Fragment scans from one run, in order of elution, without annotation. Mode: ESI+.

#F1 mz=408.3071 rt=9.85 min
mz         RA
250.1883   1.000
221.1709   0.906
266.2072   0.788
362.3504   0.677
249.1769   0.288
220.1610   0.228
222.1733   0.225
406.3564   0.201
248.1662   0.104
390.3464   0.099
391.2854   0.072
267.2687   0.063
334.4071   0.054
294.2012   0.038
372.2927   0.034
348.2927   0.033
295.2094   0.024
349.1474   0.019
251.1078   0.019
181.0602   0.018
323.9922   0.018
365.3722   0.016
322.9758   0.015
206.1990   0.014
399.7865   0.014
363.2417   0.013
373.1100   0.011

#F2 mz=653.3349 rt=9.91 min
mz         RA
369.1818   1.000
447.1686   0.296
181.0257   0.233
653.3362   0.110
597.2739   0.061
621.3088   0.052
267.1504   0.032
147.1165   0.024
353.1875   0.022
541.2076   0.016
391.1077   0.015
367.2029   0.015
311.1403   0.014
189.1633   0.010
245.0934   0.010

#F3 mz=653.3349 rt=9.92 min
mz         RA
369.1382   1.000
447.1285   0.275
597.1717   0.197
621.2845   0.021

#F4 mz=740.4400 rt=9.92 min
mz         RA
369.1820   1.000
447.1682   0.251
184.0732   0.106
653.3319   0.069
621.3217   0.038
549.2790   0.035
669.6389   0.035
443.9491   0.029
469.0952   0.027
356.2638   0.026
363.1520   0.025
114.9470   0.025
162.8941   0.023
149.9302   0.022
177.1930   0.021
165.9902   0.021
95.0502    0.020

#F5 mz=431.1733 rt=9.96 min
mz         RA
375.1144   1.000
161.0508   0.842
225.0250   0.423
319.0601   0.385
335.1891   0.224
179.0738   0.173
311.2197   0.102
243.0634   0.064
279.0945   0.049
255.0668   0.048
413.3479   0.046
357.1416   0.038
271.2145   0.034
215.1326   0.033
129.0942   0.030
281.2270   0.021
159.0541   0.021
367.1797   0.018
297.2226   0.017
343.1216   0.015
312.2493   0.014
147.1545   0.012
395.1891   0.011
149.1087   0.010
163.0264   0.010

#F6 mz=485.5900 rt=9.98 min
mz         RA
427.3451   1.000
453.5558   0.274
425.4262   0.214
185.1281   0.174
467.5252   0.099
125.1086   0.060

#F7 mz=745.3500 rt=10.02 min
mz         RA
687.2962   1.000
631.2336   0.734
745.3481   0.320
575.1713   0.143
133.0849   0.115
184.0725   0.101
387.1443   0.080
104.1066   0.073
726.0743   0.057
653.0813   0.051
633.5806   0.050
720.5302   0.049
474.1845   0.049
182.2081   0.047
234.8166   0.046
441.3644   0.045
248.1033   0.045
252.0112   0.041

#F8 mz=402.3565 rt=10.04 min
mz         RA
269.2001   1.000
174.1404   0.820
384.3507   0.087
156.1176   0.083
163.0815   0.027
283.2568   0.017
164.1355   0.012
288.8599   0.010

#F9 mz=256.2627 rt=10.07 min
mz         RA
221.2202   1.000
239.2097   0.892
203.1424   0.486
238.2227   0.261
102.0735   0.095
121.1535   0.065
237.1518   0.058
155.1909   0.050
197.0758   0.048
137.0493   0.040
165.2079   0.038
123.0953   0.035
169.1148   0.032
196.0548   0.032
143.1195   0.032
157.0740   0.030
100.0671   0.023
172.1490   0.022
151.2002   0.019
219.1236   0.019
177.1609   0.016
68.9703    0.012
213.9998   0.012
99.1060    0.012
153.0707   0.012

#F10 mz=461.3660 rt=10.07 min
mz         RA
205.1050   1.000
206.1110   0.966
223.1378   0.658
163.1166   0.646
401.3460   0.218
162.1105   0.189
191.1116   0.082
400.3397   0.055
204.0989   0.050
164.1005   0.043
192.0957   0.043
163.0949   0.041
443.3597   0.041
136.1058   0.040
134.0903   0.039
190.1054   0.031
133.0839   0.030
442.3508   0.024
173.0787   0.019
174.0852   0.017
191.0895   0.012
135.0996   0.011
222.1319   0.011

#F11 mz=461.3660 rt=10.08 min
mz         RA
223.1494   1.000
429.3228   0.682
428.4671   0.302
205.1339   0.231
401.3597   0.208
206.1334   0.180
443.3551   0.166
442.3943   0.120
400.3555   0.077
163.1373   0.034
204.1729   0.024
429.9573   0.020
162.1793   0.013
427.5164   0.011

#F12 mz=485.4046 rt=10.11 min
mz         RA
185.1140   1.000
125.0931   0.524

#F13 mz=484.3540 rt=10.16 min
mz         RA
466.3983   1.000
467.4001   0.776
424.3820   0.374
426.2638   0.265
425.3907   0.247

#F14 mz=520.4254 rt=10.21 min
mz         RA
503.3594   1.000
462.3145   0.170
461.2267   0.170
502.3132   0.160
485.3347   0.117
186.1077   0.077
459.0443   0.073
484.3343   0.060
309.2885   0.056
460.0545   0.052
490.7334   0.051
511.8046   0.041
353.3492   0.040
125.0417   0.040
509.1403   0.039
475.7148   0.036
482.3520   0.032
443.2704   0.030
416.1088   0.029
463.3883   0.029
264.8438   0.028
488.5099   0.027
402.8800   0.025
391.1659   0.025
499.8719   0.024
420.7387   0.020
292.1821   0.020
301.1191   0.020
430.3633   0.019
434.8197   0.018
504.3076   0.018
365.0338   0.018
457.4556   0.017
446.3425   0.016
401.6932   0.016
434.0067   0.015

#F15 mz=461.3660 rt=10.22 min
mz         RA
205.1050   1.000
206.1111   0.961
163.1166   0.635
223.1378   0.556
162.1104   0.202
401.3459   0.182
191.1116   0.073
204.0987   0.069
400.3398   0.052
164.1007   0.042
163.0945   0.039
136.1058   0.038
443.3586   0.035
192.0957   0.035
134.0902   0.033
190.1053   0.032
222.1313   0.021
133.0838   0.021
174.0850   0.020
442.3488   0.019
173.0788   0.016
149.0231   0.013
135.0993   0.012
429.3449   0.012
95.0853    0.011

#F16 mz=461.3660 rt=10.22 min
mz         RA
223.1158   1.000
429.3078   0.701
428.3234   0.237
205.0566   0.202
401.3275   0.201
443.3368   0.174
206.0543   0.161
442.3712   0.104
400.3021   0.058
222.2079   0.042
163.1193   0.027
204.0489   0.016
289.1312   0.014
191.1230   0.014

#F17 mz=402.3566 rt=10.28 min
mz         RA
269.2279   1.000
174.1810   0.660
384.4087   0.141
370.2637   0.083
156.1376   0.081
283.3099   0.032
342.3042   0.031
164.0719   0.026
354.3354   0.026
383.6964   0.025
385.2466   0.020
269.9181   0.018
103.0365   0.015
344.1152   0.013
192.2300   0.012
138.1487   0.010

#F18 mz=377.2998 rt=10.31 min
mz         RA
85.0456    1.000
132.0230   0.655
92.0397    0.412
86.0620    0.182
360.3129   0.177
135.0489   0.157
102.0566   0.137
359.2103   0.134
87.0589    0.104
116.1423   0.062
261.0836   0.045
101.0415   0.044
209.2452   0.030
245.2276   0.026
191.2411   0.026
345.1328   0.026
113.0921   0.024
235.1158   0.023
149.0245   0.022
243.1707   0.020
247.1199   0.019
257.9889   0.018
227.2175   0.018
71.0839    0.017
72.0539    0.015
303.1210   0.013
265.2712   0.012
319.2637   0.012
99.1281    0.012
153.1267   0.011
228.2273   0.011
125.0640   0.010
335.1945   0.010

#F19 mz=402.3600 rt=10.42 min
mz         RA
269.2339   1.000
174.1580   0.854
402.3596   0.518
384.3845   0.136
312.2997   0.078
156.1082   0.066
283.2640   0.023
311.1904   0.018
313.3271   0.017
98.0981    0.017
103.0504   0.017
385.2973   0.013
138.1077   0.011

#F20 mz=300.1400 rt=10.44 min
mz         RA
283.3511   1.000
282.2883   0.794
258.3164   0.224
259.0934   0.110
140.0519   0.108
264.2334   0.081
257.1315   0.072
276.9514   0.067
240.0143   0.065
214.9745   0.054
267.2468   0.053
242.2686   0.049
245.0255   0.044
239.2968   0.041
226.0765   0.040
256.2939   0.039
109.1335   0.037
200.1384   0.032
271.7281   0.032
90.0902    0.032
108.0534   0.030
149.1105   0.027
137.0237   0.026
142.1043   0.026
80.9490    0.025
240.9232   0.025
150.1991   0.023
128.0720   0.021
228.9758   0.021
210.0042   0.020
106.1122   0.019
186.1862   0.018
167.2166   0.017
163.9121   0.017
96.9383    0.016

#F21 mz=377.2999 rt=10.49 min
mz         RA
261.0431   1.000
279.0536   0.617
235.0639   0.359
217.0527   0.167
149.0223   0.136
377.3007   0.115
360.1099   0.096
253.0745   0.051
246.9946   0.046
123.1161   0.043
121.1008   0.043
164.9223   0.042
304.2156   0.040
226.8022   0.039
169.9169   0.038
337.9055   0.038
180.2040   0.037
255.1984   0.036
155.0983   0.035
103.8760   0.035
359.2983   0.035

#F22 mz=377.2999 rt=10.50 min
mz         RA
359.2838   1.000
261.1215   0.600
247.1749   0.447
195.0923   0.356
99.0874    0.263
345.3158   0.233
149.0161   0.226
317.0920   0.223
341.1760   0.221
167.1914   0.177
321.2210   0.161
360.3500   0.143
265.1310   0.118
293.0020   0.116
92.1210    0.112
317.9862   0.112
191.1938   0.101
292.1345   0.098
235.2842   0.098
223.1000   0.092
279.0876   0.090
271.0012   0.088
133.0840   0.087
123.1047   0.086
347.2607   0.086
319.1877   0.086
275.1874   0.085
245.7880   0.081
219.1193   0.081
251.2083   0.078
327.2994   0.076
209.1311   0.070
343.9860   0.069
333.3635   0.068
320.1271   0.062
165.0784   0.057

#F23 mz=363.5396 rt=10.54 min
mz         RA
90.1260    1.000
307.1306   0.386
158.9740   0.185
337.3117   0.174
360.9126   0.166
131.9848   0.162

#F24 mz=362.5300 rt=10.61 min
mz         RA
212.0784   1.000
306.1249   0.892
211.0748   0.718
302.1541   0.303
156.1373   0.289
90.1262    0.262
266.1807   0.214
204.9400   0.214
250.0599   0.214
222.1834   0.205
260.3018   0.177
345.4225   0.172
345.3987   0.157
255.1981   0.152
144.9655   0.150
160.8344   0.145

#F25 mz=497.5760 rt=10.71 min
mz         RA
465.4849   1.000
197.0620   0.906
437.4558   0.768
137.0352   0.224
179.0370   0.165
479.2900   0.042
438.1264   0.042
480.3787   0.039
180.0889   0.033
198.1882   0.029
439.1366   0.026
341.3621   0.021
147.0829   0.016
136.1154   0.013

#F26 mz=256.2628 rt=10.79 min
mz         RA
102.1371   1.000
196.0466   0.662
88.0973    0.588
200.2270   0.310
203.2541   0.254
239.2586   0.237
130.1024   0.199
215.0787   0.194
116.0566   0.173
172.2132   0.112
185.2341   0.108
197.1405   0.104
214.1208   0.083
144.1137   0.068
220.2298   0.056
169.1781   0.046

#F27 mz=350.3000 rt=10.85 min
mz         RA
171.1093   1.000
218.1556   0.843
144.1010   0.072
143.0818   0.070
115.1511   0.032
332.2184   0.030
217.1129   0.015
170.0611   0.013
333.2960   0.012
247.1648   0.011

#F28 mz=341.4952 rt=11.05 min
mz         RA
323.1857   1.000
299.2607   0.644
281.1222   0.593
305.3788   0.319
267.2253   0.319
285.2075   0.308
324.1518   0.247
123.1067   0.226
333.1631   0.208
209.2120   0.192
292.7804   0.174
132.0620   0.143
113.1539   0.134
125.1152   0.134
263.1865   0.128
195.1263   0.126
239.2391   0.125
257.0637   0.119
74.0698    0.118
254.9277   0.113
183.0569   0.112
222.8584   0.111
81.0923    0.107
282.2359   0.107
253.0961   0.102
249.2935   0.096
137.0160   0.087
211.1765   0.086
295.3215   0.084
309.3196   0.084
240.2762   0.080
187.1986   0.078
225.0371   0.077
283.2546   0.077
256.1114   0.076
176.8416   0.074

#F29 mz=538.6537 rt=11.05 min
mz         RA
206.1544   1.000
146.1113   0.524
132.0956   0.418
132.1178   0.242
238.1807   0.114
131.1116   0.036
207.1582   0.022
205.1483   0.021
164.1440   0.018

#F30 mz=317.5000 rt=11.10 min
mz         RA
111.1286   1.000
110.1276   0.867
158.0551   0.471
299.3560   0.452
253.2470   0.341
276.3237   0.265
128.1043   0.248
127.1410   0.209
261.3044   0.207
257.1143   0.184
182.1069   0.179
125.1558   0.177
313.2518   0.156
289.3328   0.151
123.0884   0.142
165.1903   0.135
247.2419   0.123
201.1316   0.116

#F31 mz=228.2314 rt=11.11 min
mz         RA
211.2011   1.000
193.2342   0.717
210.2060   0.288
116.0674   0.268
102.1025   0.236
186.1172   0.157
74.0247    0.116
96.9671    0.105
192.2478   0.105
168.2195   0.098
113.9699   0.077
156.1435   0.056
170.2079   0.055
135.1656   0.050
187.2164   0.039
137.1305   0.034
127.0992   0.031
158.0862   0.030
148.9966   0.027
129.0766   0.023
196.2036   0.021
119.0967   0.015
136.0183   0.014
200.2377   0.012
224.9503   0.012

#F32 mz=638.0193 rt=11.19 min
mz         RA
582.2452   1.000
581.2418   0.977
525.1796   0.538
393.0852   0.329
526.1799   0.319
337.0242   0.104
394.0909   0.098
330.2473   0.090
418.4928   0.061
314.7667   0.060
484.6843   0.057
527.8877   0.057
322.7046   0.056
436.2512   0.054
120.0284   0.052
142.1644   0.051
548.3152   0.049
230.8868   0.048
196.0334   0.047
221.0025   0.046
110.8959   0.045

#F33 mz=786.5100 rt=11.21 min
mz         RA
435.2516   1.000
533.2285   0.534
374.2046   0.277
120.9662   0.227
413.2683   0.209
311.2975   0.157
451.6969   0.154
448.5051   0.143
627.7426   0.133
430.1096   0.127
648.6456   0.126
520.8135   0.122
426.7450   0.117
96.0606    0.112

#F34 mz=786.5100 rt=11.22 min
mz         RA
533.1818   1.000
769.6422   0.313
374.1728   0.304
568.3903   0.226
768.4821   0.151
728.6129   0.121
468.2179   0.096
701.2461   0.095
350.2911   0.087
467.1323   0.084
726.4050   0.084
754.5381   0.079
750.1038   0.074
311.3341   0.069
469.3438   0.065
727.9533   0.059
744.0809   0.059
517.3762   0.050
730.3807   0.047
502.3564   0.047
435.4259   0.045
729.4771   0.035
531.3062   0.034
720.4741   0.033
702.7784   0.033
740.5269   0.032
485.3516   0.032
668.6216   0.031
687.5848   0.029
499.3070   0.026
219.1788   0.026
717.8919   0.025
679.3834   0.024
486.3110   0.024
670.6763   0.024
691.3757   0.023

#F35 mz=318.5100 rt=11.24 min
mz         RA
213.2213   1.000
163.1528   0.612
272.0290   0.384
155.1737   0.284

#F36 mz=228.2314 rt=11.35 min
mz         RA
211.1454   1.000
193.1828   0.716
210.1473   0.329
144.0948   0.162
170.1573   0.146
100.0433   0.144
169.1720   0.127
116.0979   0.114
130.1406   0.110
111.1084   0.108
154.9603   0.102
182.0676   0.099
142.1886   0.096
172.1494   0.094
168.2166   0.085
158.1674   0.067
156.1230   0.060
171.0950   0.049
167.1723   0.048
115.0891   0.038
125.0133   0.032
187.0305   0.031
128.0856   0.031
137.1563   0.019

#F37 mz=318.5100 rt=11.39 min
mz         RA
111.0973   1.000
95.1101    0.988
76.9341    0.162
80.1137    0.104
140.1643   0.063
206.1728   0.059
270.3122   0.058
106.0997   0.052
124.1566   0.052
218.2000   0.047
301.0264   0.045
122.0282   0.045

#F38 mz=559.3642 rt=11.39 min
mz         RA
541.3842   1.000
503.2052   0.572
474.1049   0.330
542.3856   0.312
523.2511   0.282
540.4808   0.230
527.0445   0.191
275.8231   0.177
550.8497   0.158
501.3196   0.118
381.4109   0.109
240.8647   0.105
539.6419   0.104
516.2311   0.092
474.8587   0.091
549.7847   0.084
499.2657   0.082
416.8842   0.082
290.3080   0.081
277.2280   0.080
524.3113   0.077
498.5287   0.074
447.3636   0.073
461.2069   0.071
500.3742   0.070
414.3521   0.061
491.5601   0.060
451.4682   0.057
271.1219   0.053
274.9456   0.052
257.3095   0.051
372.7663   0.048
518.3586   0.047
301.2159   0.046
331.2957   0.045
329.2700   0.043

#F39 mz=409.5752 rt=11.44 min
mz         RA
109.1129   1.000
376.7260   0.310
378.1583   0.047
138.1337   0.045
348.6659   0.033
110.0547   0.025
390.6700   0.012

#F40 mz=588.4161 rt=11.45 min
mz         RA
571.4142   1.000
503.0408   0.635
570.3859   0.620
569.4385   0.589
501.3157   0.311
304.9317   0.295
553.3352   0.276
528.0392   0.261
531.1656   0.228
530.2466   0.222
529.1454   0.217
552.2920   0.208
503.8908   0.199
360.2860   0.194
506.2422   0.166
430.4624   0.152
513.6937   0.149
544.4957   0.137
568.2281   0.107
543.7827   0.102
558.4539   0.099
431.8493   0.098
556.4519   0.096
303.9670   0.095
532.4096   0.089
551.2593   0.085
469.3910   0.081
579.3254   0.078
313.1434   0.069
554.1214   0.066
459.1823   0.064
332.2076   0.060
400.1431   0.058
537.3459   0.057
393.2201   0.055
493.2486   0.054

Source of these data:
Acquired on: LTQ Velos ETD
This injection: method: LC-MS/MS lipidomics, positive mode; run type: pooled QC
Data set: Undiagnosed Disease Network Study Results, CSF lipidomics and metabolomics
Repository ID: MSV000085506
